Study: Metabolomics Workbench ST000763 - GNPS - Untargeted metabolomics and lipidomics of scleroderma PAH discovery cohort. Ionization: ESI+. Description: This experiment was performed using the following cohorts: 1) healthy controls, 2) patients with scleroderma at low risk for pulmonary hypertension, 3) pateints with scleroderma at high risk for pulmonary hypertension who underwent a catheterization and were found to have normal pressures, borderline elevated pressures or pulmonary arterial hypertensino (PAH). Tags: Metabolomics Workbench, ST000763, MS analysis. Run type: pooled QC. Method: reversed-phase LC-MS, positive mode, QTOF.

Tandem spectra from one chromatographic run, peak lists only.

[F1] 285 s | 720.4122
100.1125; 6 | 124.9986; 2 | 184.0726; 71 | 185.0764; 11 | 313.1441; 3 | 466.3446; 3 | 616.1779; 3 | 621.3122; 3 | 702.5622; 11 | 720.4120; 100

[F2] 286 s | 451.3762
59.0636; 100 | 102.1261; 40 | 151.0736; 26 | 165.0856; 26 | 279.1867; 22 | 321.2476; 31 | 350.3356; 38 | 352.3491; 55 | 391.3147; 55 | 415.3270; 25

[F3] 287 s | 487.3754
88.1146; 6 | 97.0740; 8 | 165.0911; 13 | 189.0920; 5 | 203.1077; 8 | 205.1235; 5 | 399.3232; 6 | 427.3509; 29 | 445.3669; 28 | 487.3752; 100

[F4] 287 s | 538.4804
88.1141; 24 | 100.1137; 6 | 165.0904; 6 | 283.2553; 4 | 357.0567; 3 | 433.3666; 3 | 503.3669; 4 | 503.4295; 5 | 521.4380; 6 | 538.4785; 100

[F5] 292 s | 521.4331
59.0637; 16 | 88.1214; 2 | 102.1300; 10 | 184.0733; 3 | 270.2775; 3 | 416.3702; 8 | 422.2704; 3 | 503.4299; 10 | 504.3217; 4 | 521.4346; 100

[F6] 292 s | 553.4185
59.0635; 100 | 88.1142; 20 | 100.1121; 10 | 163.0008; 3

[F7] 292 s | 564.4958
100.1118; 17 | 101.1118; 5 | 102.1293; 37 | 309.2747; 6 | 429.3672; 12 | 447.3871; 18 | 504.2092; 7 | 547.3315; 12 | 547.4769; 5 | 564.4931; 100

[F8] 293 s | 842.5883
184.0731; 11 | 524.3682; 1 | 662.4500; 1 | 702.4725; 1 | 806.5779; 1 | 824.5787; 12 | 839.9003; 1 | 842.5884; 100

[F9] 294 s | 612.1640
207.0320; 15 | 223.0634; 20 | 266.9970; 16 | 281.0510; 100 | 297.0828; 44 | 299.0604; 10 | 355.0699; 98 | 371.1003; 42 | 595.1351; 21 | 612.1632; 94

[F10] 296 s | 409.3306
71.0882; 6 | 149.0225; 100 | 150.0270; 45 | 165.0906; 8 | 167.0338; 12 | 168.0371; 7 | 177.0883; 5 | 280.1624; 8 | 392.2878; 78 | 409.3293; 58

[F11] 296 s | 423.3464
151.0782; 11 | 165.0919; 18 | 177.0928; 10 | 214.9920; 13 | 247.1695; 10 | 279.2007; 11 | 307.2329; 10 | 324.3235; 67 | 391.3139; 13 | 423.3461; 100

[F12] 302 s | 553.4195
59.0639; 81 | 59.0741; 13 | 264.2690; 13 | 357.2512; 100 | 499.4503; 55 | 518.4626; 37

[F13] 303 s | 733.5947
184.0729; 28 | 657.5323; 1 | 675.5414; 100 | 733.5935; 17

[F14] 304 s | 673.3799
59.0635; 19 | 184.0668; 17 | 184.0750; 100

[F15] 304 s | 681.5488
468.4765; 2 | 474.4656; 3 | 492.4949; 1 | 498.4865; 15 | 622.4762; 33 | 664.4514; 1 | 681.5494; 100

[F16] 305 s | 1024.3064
184.0742; 21 | 514.4587; 4 | 638.4461; 14 | 639.4593; 5 | 675.5423; 100 | 676.5435; 44 | 697.5281; 77 | 698.5227; 39 | 1006.6467; 7 | 1024.2966; 89

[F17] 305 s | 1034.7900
514.4595; 4 | 638.4518; 15 | 695.3665; 1 | 697.5221; 100 | 698.5308; 8 | 1034.7922; 49

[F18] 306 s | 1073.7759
638.4351; 16 | 638.4568; 15 | 697.5035; 41 | 697.5297; 69 | 698.5104; 12 | 698.5337; 23 | 714.5118; 11 | 1042.7501; 18 | 1042.7827; 15 | 1073.7845; 100

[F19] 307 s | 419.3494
71.0888; 2 | 85.1036; 1 | 125.0614; 1 | 127.1487; 1 | 149.0231; 20 | 153.0546; 22 | 167.0317; 1 | 275.1627; 2 | 293.1746; 2 | 419.3510; 100

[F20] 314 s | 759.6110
184.0732; 26 | 683.5461; 1 | 701.5573; 100 | 759.6085; 19

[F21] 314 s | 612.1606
207.0331; 15 | 223.0627; 26 | 266.9978; 6 | 281.0517; 100 | 297.0835; 57 | 299.0620; 9 | 355.0704; 89 | 373.0824; 8 | 595.1382; 26 | 612.1642; 67

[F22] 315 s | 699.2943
100.1137; 16 | 101.1118; 13 | 184.0697; 69 | 522.1443; 23 | 617.1263; 25 | 639.1763; 100 | 640.4317; 50 | 640.4743; 25 | 640.4850; 25 | 675.5424; 13

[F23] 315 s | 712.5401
184.0733; 34 | 540.4727; 25 | 541.4821; 2 | 653.4520; 5 | 664.4674; 35 | 695.5134; 8 | 699.3447; 2 | 701.5544; 100 | 702.5681; 5 | 712.5427; 57

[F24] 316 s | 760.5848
184.0733; 23 | 185.0757; 3 | 701.5571; 9 | 702.5610; 100

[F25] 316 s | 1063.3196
184.0745; 13 | 540.4699; 9 | 664.4819; 19 | 665.4713; 8 | 701.5598; 63 | 702.5620; 44 | 723.5370; 74 | 724.5315; 22 | 725.5486; 6 | 1063.3159; 100

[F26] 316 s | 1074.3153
540.4739; 9 | 664.4688; 16 | 665.4675; 5 | 665.4868; 3 | 707.5558; 1 | 723.5432; 100 | 724.5408; 43 | 1070.8763; 3 | 1074.3204; 79

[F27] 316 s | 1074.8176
540.4678; 6 | 664.4681; 12 | 664.5048; 3 | 665.4683; 13 | 723.5411; 83 | 724.4942; 4 | 724.5455; 77 | 725.5452; 22 | 725.5800; 3 | 1074.8149; 100

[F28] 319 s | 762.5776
184.0730; 16 | 704.5209; 100 | 723.5496; 1 | 724.5412; 2 | 731.5182; 1 | 762.5718; 35

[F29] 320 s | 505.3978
59.0629; 33 | 115.0886; 5 | 167.0727; 7 | 399.3638; 6 | 403.3705; 7 | 427.3755; 6 | 432.3481; 11 | 432.3681; 6 | 445.3667; 18 | 505.4041; 100

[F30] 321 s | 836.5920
165.0889; 2 | 184.0724; 10 | 429.3750; 3 | 512.5022; 2 | 778.5350; 100 | 836.5895; 27

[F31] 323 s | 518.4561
88.0766; 1 | 88.1137; 27 | 100.1134; 1 | 167.0700; 3 | 207.0983; 1 | 413.3448; 1 | 419.3477; 1 | 431.3519; 45 | 516.8083; 1 | 518.4534; 100

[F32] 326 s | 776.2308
281.0503; 32 | 297.0817; 12 | 341.0175; 27 | 355.0688; 63 | 371.1007; 72 | 429.0880; 39 | 445.1195; 42 | 503.1063; 28 | 741.1937; 30 | 776.2285; 100

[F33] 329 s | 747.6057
184.0730; 37 | 465.3524; 1 | 491.3635; 1 | 575.5018; 2 | 689.5598; 21 | 729.5923; 3 | 741.5402; 2 | 742.5613; 2 | 747.5997; 100

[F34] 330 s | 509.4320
59.0630; 28 | 265.1752; 3 | 279.1988; 3 | 391.3132; 3 | 409.3179; 3 | 409.3408; 3 | 451.3749; 16 | 451.4029; 4 | 491.2838; 4 | 509.4318; 100

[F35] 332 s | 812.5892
184.0734; 13 | 625.5196; 1 | 626.5185; 1 | 627.5245; 5 | 752.5150; 3 | 754.5356; 100 | 812.5853; 31

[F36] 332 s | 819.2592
59.0633; 8 | 184.0729; 15 | 429.2309; 6 | 616.1805; 10 | 731.5375; 41 | 732.5419; 75 | 737.5482; 9 | 753.5253; 8 | 802.5180; 5 | 819.2616; 100

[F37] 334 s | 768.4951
162.9561; 7 | 184.0717; 100 | 310.3120; 19 | 585.4243; 5 | 709.4178; 93

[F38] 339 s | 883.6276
100.1120; 4 | 184.0730; 3 | 649.5233; 4 | 720.4434; 3 | 725.5475; 4 | 756.5504; 5 | 778.5322; 4 | 782.5595; 8 | 823.5173; 12 | 883.6243; 100

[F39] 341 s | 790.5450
184.0742; 12 | 601.5173; 5 | 703.5751; 22 | 719.4650; 5 | 732.5493; 8 | 743.4630; 4 | 756.5568; 5 | 778.5355; 25 | 779.5389; 5 | 790.5441; 100

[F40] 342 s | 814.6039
184.0726; 12 | 631.4658; 3 | 755.4595; 3 | 756.5507; 100 | 814.5964; 22

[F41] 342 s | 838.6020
184.0726; 11 | 578.5228; 2 | 780.5513; 100 | 838.6029; 24

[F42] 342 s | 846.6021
184.0719; 12 | 504.2924; 3 | 742.5231; 3 | 758.5575; 7 | 759.5621; 13 | 778.5212; 3 | 787.4669; 2 | 788.5341; 2 | 788.5698; 2 | 846.5928; 100

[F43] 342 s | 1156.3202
577.5259; 9 | 666.4752; 10 | 703.5682; 26 | 704.5767; 9 | 725.5569; 35 | 726.5646; 26 | 727.5703; 17 | 756.5361; 9 | 778.5288; 19 | 1156.3176; 100

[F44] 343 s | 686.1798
223.0648; 11 | 266.9970; 14 | 281.0531; 15 | 297.0825; 7 | 341.0187; 8 | 355.0699; 76 | 371.1005; 53 | 429.0912; 14 | 445.1190; 8 | 686.1821; 100

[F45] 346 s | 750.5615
184.0726; 22 | 703.5678; 13 | 704.5839; 1 | 750.5579; 100

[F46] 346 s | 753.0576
184.0723; 46 | 542.4904; 14 | 619.4681; 12 | 666.4811; 29 | 703.5727; 84 | 704.5638; 6 | 725.5522; 100 | 726.5624; 17 | 743.4491; 13 | 753.0485; 25

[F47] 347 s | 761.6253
184.0731; 25 | 685.5643; 1 | 703.5723; 100 | 761.6196; 16

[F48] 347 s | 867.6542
184.0736; 10 | 526.2950; 1 | 768.5594; 5 | 780.5497; 100 | 796.5800; 2 | 807.5455; 3 | 808.5541; 1 | 808.5759; 3 | 809.5768; 29 | 867.6492; 30

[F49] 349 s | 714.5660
184.0728; 31 | 502.5005; 1 | 520.5023; 1 | 542.4899; 13 | 573.4857; 100 | 599.4957; 2 | 666.4802; 22 | 667.4838; 2 | 703.5696; 73 | 704.5746; 7

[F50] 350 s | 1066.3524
184.0717; 15 | 542.4934; 7 | 666.4866; 10 | 667.4940; 10 | 703.5749; 100 | 704.5745; 36 | 725.5494; 50 | 726.5466; 31 | 805.5547; 9 | 1066.3376; 61

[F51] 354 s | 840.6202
184.0732; 14 | 782.5674; 100

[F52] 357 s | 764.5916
184.0730; 13 | 337.2736; 9 | 579.5286; 1 | 623.5015; 100 | 706.5319; 5

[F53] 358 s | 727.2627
146.9818; 3 | 184.0731; 2 | 542.4835; 3 | 544.5025; 44 | 586.4868; 16 | 668.4973; 100 | 725.5462; 3

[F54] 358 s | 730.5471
86.0982; 3 | 125.0000; 7 | 166.0631; 1 | 184.0728; 100 | 185.0759; 42 | 529.5153; 1 | 712.5820; 13 | 728.2551; 6

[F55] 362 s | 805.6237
184.0730; 30 | 621.4824; 1 | 622.4877; 3 | 732.5510; 1 | 745.4723; 2 | 746.4836; 3 | 782.5707; 4 | 787.6113; 1 | 803.0551; 1 | 805.6163; 100

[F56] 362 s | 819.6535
184.0736; 19 | 185.0745; 2 | 732.5499; 100 | 771.4828; 1 | 806.5751; 4 | 807.5725; 10 | 808.5707; 10 | 809.5782; 9 | 810.5831; 2 | 810.6053; 2

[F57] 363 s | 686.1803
207.0315; 5 | 223.0639; 13 | 266.9996; 6 | 281.0504; 29 | 297.0813; 12 | 341.0183; 5 | 355.0691; 69 | 371.1001; 43 | 429.0876; 15 | 686.1797; 100

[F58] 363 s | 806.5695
86.0977; 1 | 124.9993; 3 | 184.0718; 26 | 184.8573; 2 | 184.9627; 1 | 185.0641; 2 | 185.1671; 1 | 496.3380; 2 | 803.9935; 6 | 806.5635; 100

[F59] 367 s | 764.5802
184.0728; 100 | 524.3080; 3 | 579.5297; 5 | 623.5008; 92

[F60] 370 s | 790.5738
184.0735; 16 | 478.3283; 1 | 526.3273; 1 | 649.5143; 7 | 758.5685; 1 | 782.5618; 43 | 790.5667; 100
